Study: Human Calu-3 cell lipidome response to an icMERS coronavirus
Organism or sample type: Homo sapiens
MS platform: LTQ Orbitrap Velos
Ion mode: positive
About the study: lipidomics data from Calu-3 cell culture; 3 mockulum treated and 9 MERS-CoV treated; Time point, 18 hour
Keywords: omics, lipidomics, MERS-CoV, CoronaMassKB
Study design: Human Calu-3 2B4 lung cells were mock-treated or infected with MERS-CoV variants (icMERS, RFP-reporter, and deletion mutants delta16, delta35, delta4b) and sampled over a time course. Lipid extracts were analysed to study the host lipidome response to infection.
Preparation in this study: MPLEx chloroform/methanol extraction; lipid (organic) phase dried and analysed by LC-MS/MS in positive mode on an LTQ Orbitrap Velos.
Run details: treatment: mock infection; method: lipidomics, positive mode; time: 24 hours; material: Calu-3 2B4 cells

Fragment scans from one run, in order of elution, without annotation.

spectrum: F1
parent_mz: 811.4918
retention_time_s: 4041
mass_to_charge: [340.0419, 342.0194, 417.4501, 435.4536, 436.4525, 437.4726, 751.6609, 752.7216, 793.7678, 794.5729]
height: [22, 15, 43, 100, 75, 92, 32, 10, 19, 18]

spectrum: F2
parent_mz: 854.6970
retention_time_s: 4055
mass_to_charge: [184.0351, 504.5167, 691.8458, 713.8915, 769.8466, 793.7763, 794.7640, 795.7713, 811.8018, 836.9339]
height: [100, 5, 5, 4, 4, 6, 83, 82, 4, 7]

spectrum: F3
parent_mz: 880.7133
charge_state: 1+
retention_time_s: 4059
mass_to_charge: [183.9544, 674.8206, 696.8221, 697.7473, 739.7776, 819.8900, 820.6921, 821.6812, 837.6772, 862.8188]
height: [36, 3, 3, 3, 9, 9, 100, 57, 16, 2]

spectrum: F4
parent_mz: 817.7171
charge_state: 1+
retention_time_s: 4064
mass_to_charge: [183.9957, 185.0208, 632.7650, 671.7642, 675.8168, 676.8143, 693.8369, 799.1242, 799.8787]
height: [100, 4, 3, 2, 2, 24, 5, 4, 10]

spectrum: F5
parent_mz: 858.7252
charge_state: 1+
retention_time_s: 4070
mass_to_charge: [183.9559, 184.9705, 186.0008, 627.7781, 717.7482, 840.8903]
height: [68, 15, 5, 2, 100, 5]

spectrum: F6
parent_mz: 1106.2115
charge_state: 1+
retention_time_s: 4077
mass_to_charge: [296.3315, 297.3350, 535.6017, 552.6088, 553.6115, 554.6145, 555.6162]
height: [9, 5, 3, 65, 100, 39, 5]

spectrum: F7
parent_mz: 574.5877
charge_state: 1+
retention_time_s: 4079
mass_to_charge: [320.2911, 321.2998, 322.3081, 349.3316, 559.5657, 574.5876]
height: [4, 100, 7, 2, 6, 90]

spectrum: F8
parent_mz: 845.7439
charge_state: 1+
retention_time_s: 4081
mass_to_charge: [183.9478, 184.9136, 660.6644, 704.7933, 721.7108, 785.7761, 786.5775, 826.8669, 827.8170]
height: [100, 3, 5, 4, 4, 5, 2, 2, 14]

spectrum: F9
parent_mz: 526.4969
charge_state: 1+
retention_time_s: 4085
mass_to_charge: [268.3003, 269.3037, 296.3316, 297.3348, 301.3299, 507.5699, 508.5709, 526.4981]
height: [3, 4, 3, 5, 1, 3, 1, 100]

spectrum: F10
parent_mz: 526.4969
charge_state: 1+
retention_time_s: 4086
mass_to_charge: [268.2391, 269.2983, 297.3461, 327.2122, 338.3221, 385.3500, 468.3444, 508.5876, 509.5073, 517.5454]
height: [17, 33, 37, 8, 12, 6, 13, 100, 44, 8]

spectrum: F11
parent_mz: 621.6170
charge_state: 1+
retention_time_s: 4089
mass_to_charge: [169.0960, 197.2214, 211.1558, 225.1900, 239.1844, 297.2564, 309.2972, 347.3654, 365.3183, 603.6899]
height: [32, 32, 32, 44, 52, 60, 62, 77, 100, 48]

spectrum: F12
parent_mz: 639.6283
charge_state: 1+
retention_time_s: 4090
mass_to_charge: [158.0929, 173.1438, 201.1053, 313.3367, 541.2888, 581.6159, 593.5471, 604.8161, 621.6694, 622.7725]
height: [10, 28, 83, 13, 8, 9, 8, 14, 100, 23]

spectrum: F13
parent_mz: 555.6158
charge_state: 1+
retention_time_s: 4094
mass_to_charge: [534.7586, 536.6994, 537.6117]
height: [3, 100, 8]

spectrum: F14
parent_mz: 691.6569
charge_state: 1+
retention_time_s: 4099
mass_to_charge: [265.3340, 339.3294, 673.7447, 674.8337]
height: [3, 32, 100, 3]

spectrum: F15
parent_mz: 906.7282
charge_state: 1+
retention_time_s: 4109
mass_to_charge: [183.9572, 283.2366, 309.2327, 311.2608, 465.4937, 493.4949, 607.5944, 846.6967, 847.7151, 888.9926]
height: [63, 100, 20, 55, 19, 18, 22, 48, 56, 25]

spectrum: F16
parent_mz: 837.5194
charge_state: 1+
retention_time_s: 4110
mass_to_charge: [333.4003, 339.9668, 445.5015, 462.1100, 463.4937, 777.6440, 778.7107, 820.2780]
height: [2, 16, 66, 3, 100, 4, 26, 10]

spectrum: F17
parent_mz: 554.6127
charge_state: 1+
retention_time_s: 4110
mass_to_charge: [296.3315, 297.3348, 298.3383, 300.3264, 301.3295, 535.6014, 536.6053, 554.6146]
height: [31, 39, 5, 3, 4, 22, 5, 100]

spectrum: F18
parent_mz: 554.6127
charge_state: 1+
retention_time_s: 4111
mass_to_charge: [535.7869, 536.7383]
height: [100, 8]

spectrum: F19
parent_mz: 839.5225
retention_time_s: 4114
mass_to_charge: [340.0431, 463.5452, 465.5618, 762.6943, 779.7653, 780.7926, 792.7759, 821.1916, 821.9532, 822.5870]
height: [12, 63, 74, 8, 49, 100, 10, 8, 10, 14]

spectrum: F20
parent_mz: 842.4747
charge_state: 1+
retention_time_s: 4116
mass_to_charge: [95.0852, 109.1008, 131.0856, 184.0732, 451.4137, 495.4409, 521.4550, 569.4552, 597.4887, 842.4749]
height: [5, 4, 3, 100, 8, 10, 5, 3, 6, 11]

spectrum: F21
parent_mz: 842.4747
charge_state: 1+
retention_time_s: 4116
mass_to_charge: [183.9828, 392.2419, 495.5038, 521.6022, 569.4595, 597.5480, 625.5919, 782.7727, 824.8512, 825.7573]
height: [32, 29, 72, 42, 24, 45, 25, 21, 20, 100]

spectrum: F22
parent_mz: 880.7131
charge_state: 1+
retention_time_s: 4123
mass_to_charge: [183.9622, 535.5056, 674.7562, 696.7239, 739.7877, 819.7086, 820.7089, 821.6926, 862.9008, 863.8433]
height: [36, 8, 2, 3, 3, 9, 100, 68, 4, 3]

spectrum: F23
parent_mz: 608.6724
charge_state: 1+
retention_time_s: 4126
mass_to_charge: [284.2398, 285.2607, 300.3066, 340.3434, 341.3509, 342.3875, 356.4013, 552.3851, 590.7550, 591.6528]
height: [31, 23, 26, 36, 49, 12, 25, 22, 55, 100]

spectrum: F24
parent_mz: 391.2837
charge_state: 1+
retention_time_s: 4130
mass_to_charge: [113.1103, 148.9709, 166.9333, 261.1210, 279.1164, 289.2134, 355.2764, 373.3482, 374.4567]
height: [20, 100, 19, 13, 71, 2, 2, 27, 4]

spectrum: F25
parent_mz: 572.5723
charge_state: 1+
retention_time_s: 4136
mass_to_charge: [95.0853, 109.1009, 117.9861, 135.1176, 135.1526, 220.7893, 270.2437, 350.3042, 503.5329, 572.5683]
height: [7, 12, 5, 5, 5, 6, 10, 10, 6, 100]

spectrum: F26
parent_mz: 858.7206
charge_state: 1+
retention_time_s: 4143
mass_to_charge: [183.9808, 184.9586, 185.9500, 587.5900, 717.7378, 798.8745, 799.7647, 840.0272, 840.9105, 841.8242]
height: [100, 18, 6, 3, 50, 5, 3, 7, 18, 11]

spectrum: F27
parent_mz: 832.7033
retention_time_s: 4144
mass_to_charge: [183.9957, 184.9988, 186.0662, 533.6962, 561.6501, 691.8563, 706.6825, 773.6766, 814.9706, 815.9100]
height: [100, 23, 10, 4, 5, 12, 29, 7, 15, 5]

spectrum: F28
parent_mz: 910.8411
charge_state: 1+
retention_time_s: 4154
mass_to_charge: [507.6593, 536.6680, 655.6798, 825.8043, 850.6506, 852.7734, 863.7668, 892.1865, 893.0427, 893.7993]
height: [23, 28, 19, 38, 46, 100, 27, 24, 56, 47]

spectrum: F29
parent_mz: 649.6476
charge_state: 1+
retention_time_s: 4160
mass_to_charge: [155.0464, 169.0822, 197.2106, 225.0945, 239.1763, 297.2217, 337.3773, 375.4041, 393.4272, 631.6772]
height: [44, 42, 46, 42, 55, 69, 40, 97, 100, 45]

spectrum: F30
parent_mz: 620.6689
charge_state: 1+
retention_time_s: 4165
mass_to_charge: [284.2551, 312.3410, 326.3375, 340.3805, 341.4081, 354.4107, 602.6729, 603.7453]
height: [66, 17, 4, 100, 4, 4, 9, 8]

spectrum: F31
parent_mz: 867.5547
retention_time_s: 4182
mass_to_charge: [340.1194, 475.5684, 492.6548, 684.8257, 782.6746, 807.7778, 808.8016, 849.1020, 850.0044, 850.7355]
height: [10, 36, 31, 6, 60, 66, 100, 11, 16, 9]

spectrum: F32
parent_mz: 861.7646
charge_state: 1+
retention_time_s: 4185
mass_to_charge: [113.1524, 184.0730, 185.0769, 186.0765, 277.1471, 285.7374, 560.9814, 585.6948, 608.5648, 779.0560]
height: [6, 100, 12, 10, 6, 6, 6, 6, 6, 6]

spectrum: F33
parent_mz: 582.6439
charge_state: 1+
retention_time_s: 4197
mass_to_charge: [563.7712, 564.7484]
height: [100, 7]

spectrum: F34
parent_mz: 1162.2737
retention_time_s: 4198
mass_to_charge: [580.7643, 581.7274, 582.7000]
height: [58, 100, 43]

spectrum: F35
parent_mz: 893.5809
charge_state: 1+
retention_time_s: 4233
mass_to_charge: [339.9943, 501.5549, 519.5490, 565.5616, 636.4890, 833.7227, 834.7051, 874.9426, 875.8406, 876.6595]
height: [13, 83, 100, 3, 2, 6, 4, 3, 8, 8]

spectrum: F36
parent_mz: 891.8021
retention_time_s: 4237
mass_to_charge: [549.6212, 551.6351, 575.6595, 577.5956, 609.7062, 621.6361, 635.6835, 649.7028, 832.0667, 874.0392]
height: [89, 32, 68, 100, 86, 38, 81, 35, 36, 79]

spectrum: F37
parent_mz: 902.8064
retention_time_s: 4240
mass_to_charge: [577.6094, 578.6328, 601.6102, 602.6343, 603.6215, 604.6409, 605.6285, 867.9602, 884.9276, 885.8842]
height: [7, 13, 33, 100, 90, 38, 33, 9, 23, 75]

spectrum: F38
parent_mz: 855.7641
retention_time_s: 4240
mass_to_charge: [184.0730, 550.4918, 572.4692, 573.4789, 576.5074, 577.5119, 578.5222, 598.4896, 599.4941, 600.5072]
height: [100, 25, 16, 13, 26, 32, 21, 28, 26, 16]

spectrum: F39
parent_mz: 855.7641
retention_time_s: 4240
mass_to_charge: [509.5824, 510.5884, 571.5760, 572.5656, 573.5759, 597.6031, 598.5880, 599.5703, 600.5753, 838.8365]
height: [37, 46, 21, 55, 19, 34, 100, 40, 39, 29]

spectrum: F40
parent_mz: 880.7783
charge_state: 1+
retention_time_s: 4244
mass_to_charge: [576.6140, 597.6071, 598.6075, 599.6113, 600.6055, 601.6230, 623.6215, 624.5961, 625.6041, 626.6335]
height: [10, 47, 100, 54, 59, 15, 32, 83, 32, 30]

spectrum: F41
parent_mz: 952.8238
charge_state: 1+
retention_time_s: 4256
mass_to_charge: [603.6688, 605.7029, 606.6461, 607.6144, 650.6320, 651.6590, 652.6697, 653.6530, 934.8791, 935.8914]
height: [9, 56, 100, 21, 12, 9, 12, 16, 30, 30]

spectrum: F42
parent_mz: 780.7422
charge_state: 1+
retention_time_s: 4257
mass_to_charge: [95.0851, 146.9818, 184.0735, 191.1075, 389.3070, 406.7539, 509.4553, 575.5087, 597.4886, 671.8917]
height: [22, 43, 100, 32, 49, 19, 24, 26, 33, 18]

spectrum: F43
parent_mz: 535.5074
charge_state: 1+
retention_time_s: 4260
mass_to_charge: [123.0170, 135.0354, 225.2155, 237.1620, 281.2343, 289.2610, 295.2430, 307.2873, 481.5503, 517.5338]
height: [22, 27, 22, 31, 48, 49, 25, 87, 100, 64]

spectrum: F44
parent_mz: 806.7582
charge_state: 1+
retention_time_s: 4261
mass_to_charge: [124.9999, 142.1236, 184.0731, 185.0768, 186.0774, 267.2678, 268.2715, 535.4706]
height: [2, 2, 100, 18, 6, 13, 8, 2]

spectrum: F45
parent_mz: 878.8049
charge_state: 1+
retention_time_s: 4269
mass_to_charge: [577.6644, 578.6290, 579.6192, 603.6612, 604.6584, 605.6617, 606.6078, 860.9028, 861.9069]
height: [34, 100, 86, 13, 42, 43, 2, 4, 20]

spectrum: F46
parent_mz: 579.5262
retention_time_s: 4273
mass_to_charge: [239.2430, 240.2392, 247.2609, 248.2531, 265.2843, 266.2654, 313.3199, 314.3159, 322.3322, 504.6143]
height: [56, 42, 23, 25, 98, 100, 15, 19, 19, 18]

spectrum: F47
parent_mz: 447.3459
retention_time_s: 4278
mass_to_charge: [85.0575, 99.1136, 141.0697, 149.0360, 289.1288, 307.2148, 429.4651, 431.3172]
height: [21, 21, 80, 7, 100, 33, 5, 3]

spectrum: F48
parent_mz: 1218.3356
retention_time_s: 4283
mass_to_charge: [609.0267, 609.7747, 610.6218]
height: [100, 98, 31]

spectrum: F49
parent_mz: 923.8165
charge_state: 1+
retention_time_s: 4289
mass_to_charge: [577.6684, 578.7161, 625.6766, 626.6334, 639.6844, 640.6501, 641.7036, 653.7022, 906.0157, 907.0174]
height: [40, 45, 25, 56, 48, 100, 25, 19, 34, 72]

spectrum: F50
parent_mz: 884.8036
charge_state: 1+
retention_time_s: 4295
mass_to_charge: [537.6426, 538.6109, 564.7057, 601.6299, 611.6478, 612.6404, 625.6299, 626.6262, 868.1078, 868.9013]
height: [30, 47, 4, 3, 10, 25, 3, 8, 9, 100]

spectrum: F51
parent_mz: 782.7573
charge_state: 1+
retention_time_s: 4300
mass_to_charge: [109.1020, 146.9815, 184.0732, 498.4731, 509.4525, 523.4734, 577.5186, 599.5026, 730.7925, 757.4212]
height: [6, 55, 100, 6, 8, 11, 22, 32, 7, 6]

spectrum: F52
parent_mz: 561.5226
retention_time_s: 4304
mass_to_charge: [122.9995, 125.0510, 135.0205, 149.0334, 177.0606, 237.1834, 289.2396, 295.3669, 307.2938, 543.6011]
height: [12, 11, 19, 14, 11, 11, 39, 12, 69, 100]

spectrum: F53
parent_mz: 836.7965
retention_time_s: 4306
mass_to_charge: [537.5424, 549.6105, 551.5163, 563.5574, 564.5820, 565.5630, 577.6640, 591.6730, 818.8729, 819.8036]
height: [68, 24, 33, 100, 19, 34, 31, 25, 18, 36]

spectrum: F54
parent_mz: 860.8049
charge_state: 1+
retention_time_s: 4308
mass_to_charge: [184.0733, 185.0782, 267.2671, 304.3066, 412.7729, 490.0009, 602.6339, 663.9389, 728.0705, 734.3738]
height: [100, 10, 8, 6, 7, 6, 6, 7, 6, 7]

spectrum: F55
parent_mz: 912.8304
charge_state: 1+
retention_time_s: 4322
mass_to_charge: [563.6661, 566.6992, 567.6773, 626.6645, 627.6596, 628.6812, 629.6730, 654.6609, 655.6923, 895.9571]
height: [21, 47, 37, 56, 90, 83, 100, 21, 28, 66]

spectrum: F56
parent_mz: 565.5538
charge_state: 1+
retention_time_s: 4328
mass_to_charge: [141.0817, 155.1214, 169.0945, 183.1072, 239.2745, 253.3061, 281.2915, 291.2603, 309.3367, 547.6426]
height: [40, 58, 34, 34, 41, 41, 97, 47, 100, 41]

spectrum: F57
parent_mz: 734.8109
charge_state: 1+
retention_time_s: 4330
mass_to_charge: [139.0598, 153.0965, 167.0313, 169.0907, 183.1178, 183.9674, 197.0864, 716.0856, 717.1945, 717.8376]
height: [3, 3, 4, 4, 4, 19, 3, 7, 44, 100]

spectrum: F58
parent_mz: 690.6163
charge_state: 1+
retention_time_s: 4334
mass_to_charge: [109.1003, 184.0733, 252.0829, 295.8569, 371.9447, 386.1343, 494.5465, 527.9451, 575.2107, 605.4604]
height: [8, 100, 7, 8, 8, 7, 8, 7, 7, 7]

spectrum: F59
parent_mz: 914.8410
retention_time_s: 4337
mass_to_charge: [565.6790, 566.6611, 567.6827, 612.6407, 613.7372, 640.7278, 641.6849, 655.6696, 897.2287, 897.9613]
height: [13, 35, 28, 8, 9, 8, 11, 5, 12, 100]

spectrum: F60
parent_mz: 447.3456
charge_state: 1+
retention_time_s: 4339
mass_to_charge: [83.0682, 85.0718, 99.0373, 141.0679, 148.9563, 287.1882, 289.0988, 307.1803, 429.4835]
height: [3, 23, 20, 82, 7, 3, 100, 37, 3]

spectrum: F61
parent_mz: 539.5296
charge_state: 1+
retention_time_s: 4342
mass_to_charge: [126.9773, 155.1337, 225.2658, 264.2622, 281.1607, 282.2485, 283.2751, 298.3325, 300.3170, 301.3044]
height: [6, 7, 6, 8, 10, 17, 9, 7, 86, 100]

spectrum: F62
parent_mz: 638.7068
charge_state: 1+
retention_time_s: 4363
mass_to_charge: [324.3630, 325.3661, 326.3696, 352.3943, 353.3976, 354.4004, 357.3920, 619.6950, 620.6987, 638.7084]
height: [39, 49, 7, 36, 53, 9, 6, 49, 19, 100]

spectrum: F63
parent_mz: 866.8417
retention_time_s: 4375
mass_to_charge: [564.7266, 565.6873, 566.7478, 567.7111, 579.7322, 591.6801, 592.7147, 593.6652, 849.1804, 850.0550]
height: [12, 28, 26, 33, 17, 19, 59, 100, 20, 40]

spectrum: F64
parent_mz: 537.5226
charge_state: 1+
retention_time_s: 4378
mass_to_charge: [123.0833, 141.1174, 155.1622, 169.0893, 225.2874, 263.2711, 281.2875, 297.3651, 519.5569, 520.3618]
height: [15, 17, 22, 14, 27, 20, 100, 43, 19, 21]

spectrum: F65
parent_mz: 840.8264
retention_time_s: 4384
mass_to_charge: [541.4918, 553.6171, 565.6533, 566.5656, 567.5466, 781.0460, 781.8132, 782.9133, 822.7872, 823.6522]
height: [20, 25, 21, 43, 62, 27, 42, 35, 100, 46]

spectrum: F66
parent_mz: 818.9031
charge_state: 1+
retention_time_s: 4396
mass_to_charge: [506.7239, 534.7480, 562.7842, 563.7844, 590.8308, 801.0829, 802.0554]
height: [17, 16, 47, 7, 20, 100, 31]

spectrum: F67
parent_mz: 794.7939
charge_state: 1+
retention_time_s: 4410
mass_to_charge: [325.2958, 353.3427, 381.3766, 409.4269, 423.4290, 451.4897, 479.5214, 493.5865, 507.5548, 535.6133]
height: [41, 56, 41, 37, 39, 57, 100, 26, 79, 24]

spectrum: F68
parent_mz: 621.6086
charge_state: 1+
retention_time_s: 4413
mass_to_charge: [197.1462, 239.1971, 345.4099, 346.4018, 363.4315, 364.4500, 365.4308, 374.4600, 391.4336, 392.4432]
height: [15, 17, 35, 54, 71, 100, 32, 26, 24, 60]

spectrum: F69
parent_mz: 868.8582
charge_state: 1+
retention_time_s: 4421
mass_to_charge: [595.1838, 595.8042, 616.7496, 808.9091, 809.7614, 810.8615, 824.7994, 840.7157, 850.9092, 852.0106]
height: [18, 13, 13, 16, 30, 12, 12, 14, 100, 45]

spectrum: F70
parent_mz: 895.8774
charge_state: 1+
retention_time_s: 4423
mass_to_charge: [565.6547, 594.6970, 595.8370, 611.8255, 620.8043, 621.8798, 622.8218, 836.8121, 878.0993, 879.0345]
height: [21, 14, 15, 13, 13, 25, 28, 18, 100, 61]

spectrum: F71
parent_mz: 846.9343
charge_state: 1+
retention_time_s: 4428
mass_to_charge: [296.3315, 352.3943, 534.5978, 535.6010, 590.6601, 591.6636, 594.6547, 828.9268, 829.9304, 846.9362]
height: [6, 3, 21, 7, 39, 14, 4, 16, 9, 100]

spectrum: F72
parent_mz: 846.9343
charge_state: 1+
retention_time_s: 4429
mass_to_charge: [534.6634, 535.7938, 590.7536, 591.7449, 829.0530, 830.0421]
height: [27, 5, 55, 11, 100, 35]

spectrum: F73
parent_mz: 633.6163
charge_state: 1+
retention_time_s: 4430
mass_to_charge: [191.1731, 293.3272, 297.2635, 321.3681, 359.4265, 373.4488, 377.3780, 405.4488, 615.6694, 616.5287]
height: [10, 11, 14, 10, 48, 17, 100, 10, 43, 10]

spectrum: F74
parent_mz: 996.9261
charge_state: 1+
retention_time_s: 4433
mass_to_charge: [647.7694, 649.7932, 650.8076, 651.8561, 723.8825, 912.1105, 954.6204, 961.1204, 979.1702, 980.0483]
height: [23, 11, 20, 22, 20, 11, 6, 8, 27, 100]

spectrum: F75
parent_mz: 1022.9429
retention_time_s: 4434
mass_to_charge: [639.7567, 675.8948, 676.8835, 677.7794, 721.8463, 723.8304, 735.8715, 749.9445, 1004.9536, 1006.0549]
height: [13, 59, 9, 11, 7, 9, 6, 7, 14, 100]

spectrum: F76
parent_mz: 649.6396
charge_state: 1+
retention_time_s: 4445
mass_to_charge: [348.3763, 365.4183, 374.4318, 375.4426, 391.4112, 392.4395, 393.4802, 593.5214, 631.2819, 631.9434]
height: [8, 11, 44, 32, 54, 100, 64, 7, 7, 7]

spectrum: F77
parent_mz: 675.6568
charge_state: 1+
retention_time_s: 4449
mass_to_charge: [169.1901, 239.0981, 261.3043, 307.2845, 323.3972, 337.3231, 373.4577, 374.3906, 657.6851, 658.8390]
height: [15, 20, 14, 100, 27, 20, 82, 51, 99, 23]

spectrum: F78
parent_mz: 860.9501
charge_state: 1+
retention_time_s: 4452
mass_to_charge: [97.1006, 124.9997, 184.0730, 185.0766, 186.0771, 860.9537]
height: [2, 4, 100, 19, 6, 36]

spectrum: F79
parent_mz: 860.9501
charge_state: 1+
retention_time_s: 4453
mass_to_charge: [184.0701, 225.2758, 575.7878, 604.5239, 801.4116, 825.0332, 826.4159, 841.8477, 843.0342, 844.0124]
height: [9, 2, 2, 3, 2, 2, 2, 4, 31, 100]

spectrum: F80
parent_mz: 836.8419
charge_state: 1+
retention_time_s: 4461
mass_to_charge: [339.3990, 367.4075, 395.4579, 451.5343, 507.5724, 521.6531, 535.6971, 537.7392, 563.7416, 819.7780]
height: [23, 50, 58, 100, 73, 16, 24, 12, 22, 11]

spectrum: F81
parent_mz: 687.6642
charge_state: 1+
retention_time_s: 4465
mass_to_charge: [261.1827, 263.3150, 323.3595, 377.4348, 387.3961, 627.7035, 652.6976, 669.8937, 670.7911, 671.8137]
height: [26, 20, 21, 58, 71, 19, 20, 100, 46, 19]

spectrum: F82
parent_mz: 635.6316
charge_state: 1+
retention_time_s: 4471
mass_to_charge: [95.0850, 109.1015, 143.0223, 221.1771, 342.3126, 346.0743, 391.8324, 446.7139, 536.7635, 552.9487]
height: [100, 90, 61, 73, 67, 60, 58, 58, 59, 62]

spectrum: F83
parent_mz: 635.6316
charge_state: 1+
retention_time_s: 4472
mass_to_charge: [324.4023, 352.4230, 617.7169, 618.7376, 619.4650]
height: [12, 16, 10, 100, 4]

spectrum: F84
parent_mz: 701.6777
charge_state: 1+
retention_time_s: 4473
mass_to_charge: [247.2224, 275.3224, 289.3157, 307.3603, 363.4158, 373.3542, 391.4141, 401.4318, 419.4484, 683.7174]
height: [11, 9, 15, 9, 10, 55, 100, 55, 86, 25]

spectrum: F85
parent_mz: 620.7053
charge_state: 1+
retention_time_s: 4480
mass_to_charge: [620.9874]
height: [100]

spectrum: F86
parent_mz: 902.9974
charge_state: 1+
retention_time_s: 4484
mass_to_charge: [590.7661, 591.8271, 603.6570, 646.9311, 666.8112, 843.6582, 844.8010, 884.1909, 885.2341, 886.0631]
height: [23, 7, 57, 10, 13, 5, 5, 7, 74, 100]

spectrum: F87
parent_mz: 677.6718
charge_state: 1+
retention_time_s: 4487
mass_to_charge: [211.1521, 324.2834, 335.3010, 357.2527, 393.4850, 420.5129, 617.7528, 619.7298, 659.6450, 660.8701]
height: [7, 10, 8, 7, 20, 8, 18, 8, 97, 100]

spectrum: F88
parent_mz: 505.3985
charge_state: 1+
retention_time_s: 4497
mass_to_charge: [249.3094, 281.1714, 435.6696, 445.4027, 447.4288, 469.5247, 487.4308, 488.3434, 489.3491, 497.1980]
height: [5, 5, 6, 14, 6, 7, 100, 28, 8, 50]

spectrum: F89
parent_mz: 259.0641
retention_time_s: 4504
mass_to_charge: [135.1294, 151.0919, 181.1718, 186.0962, 199.1207, 200.2535, 203.2345, 216.1685, 241.2558, 242.1947]
height: [22, 11, 26, 12, 21, 20, 17, 14, 100, 42]

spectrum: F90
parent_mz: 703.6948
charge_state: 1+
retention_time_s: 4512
mass_to_charge: [184.1293, 339.3573, 364.4144, 365.3524, 393.4537, 401.4117, 643.6799, 667.6937, 685.7515, 686.7867]
height: [86, 22, 79, 100, 14, 19, 14, 15, 96, 23]

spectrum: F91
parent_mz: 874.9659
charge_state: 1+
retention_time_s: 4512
mass_to_charge: [90.0223, 116.1078, 184.0731, 185.0750, 225.8902, 415.8301, 575.5055, 665.7603, 729.6465, 874.9709]
height: [4, 4, 62, 5, 4, 4, 5, 5, 4, 100]

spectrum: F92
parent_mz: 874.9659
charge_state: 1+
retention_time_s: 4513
mass_to_charge: [575.6184, 577.6166, 591.8843, 601.6486, 603.6906, 618.7478, 689.7527, 839.9658, 857.0466, 858.0132]
height: [100, 27, 6, 37, 66, 5, 5, 6, 29, 52]

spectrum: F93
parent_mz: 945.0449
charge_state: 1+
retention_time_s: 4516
mass_to_charge: [183.1440, 451.6824, 645.7380, 673.8917, 782.6069, 884.9363, 886.3540, 887.1951, 926.9229, 928.0290]
height: [3, 3, 3, 5, 3, 3, 3, 4, 39, 100]

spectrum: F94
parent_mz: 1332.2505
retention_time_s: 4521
mass_to_charge: [501.7508, 586.5025, 722.6746, 804.8788, 1091.3286, 1097.1179, 1272.3754, 1313.3953, 1314.6019, 1315.2699]
height: [23, 27, 26, 25, 35, 28, 35, 24, 64, 100]

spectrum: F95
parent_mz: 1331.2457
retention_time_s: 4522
mass_to_charge: [395.4400, 491.6568, 694.0313, 694.8892, 1104.4297, 1204.3788, 1272.4720, 1312.5652, 1313.5876, 1314.4523]
height: [10, 12, 10, 38, 10, 11, 20, 14, 31, 100]

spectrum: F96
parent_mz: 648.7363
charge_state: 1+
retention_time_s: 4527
mass_to_charge: [648.9896]
height: [100]

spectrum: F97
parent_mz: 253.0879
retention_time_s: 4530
mass_to_charge: [59.0580, 139.0955, 143.0366, 168.9712, 193.0241, 195.1279, 207.2569, 210.9980, 235.2413, 236.2478]
height: [11, 10, 10, 12, 53, 27, 12, 100, 86, 12]

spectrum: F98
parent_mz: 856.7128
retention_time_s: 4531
mass_to_charge: [184.0126, 577.6155, 600.6657, 782.4787, 797.8668, 821.9870, 826.6152, 838.0524, 838.9966, 839.9628]
height: [100, 4, 3, 4, 11, 4, 3, 8, 11, 4]

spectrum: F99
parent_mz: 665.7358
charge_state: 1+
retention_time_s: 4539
mass_to_charge: [352.4307, 552.4938, 553.4867, 608.4295, 609.4608, 646.8643, 647.8565, 648.8708]
height: [37, 6, 16, 15, 77, 83, 100, 28]

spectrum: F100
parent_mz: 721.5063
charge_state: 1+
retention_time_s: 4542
mass_to_charge: [184.0338, 338.3786, 340.3962, 356.6844, 465.4574, 661.5075, 663.3463, 702.7768, 703.8136, 704.7579]
height: [100, 32, 31, 30, 14, 32, 21, 21, 79, 21]
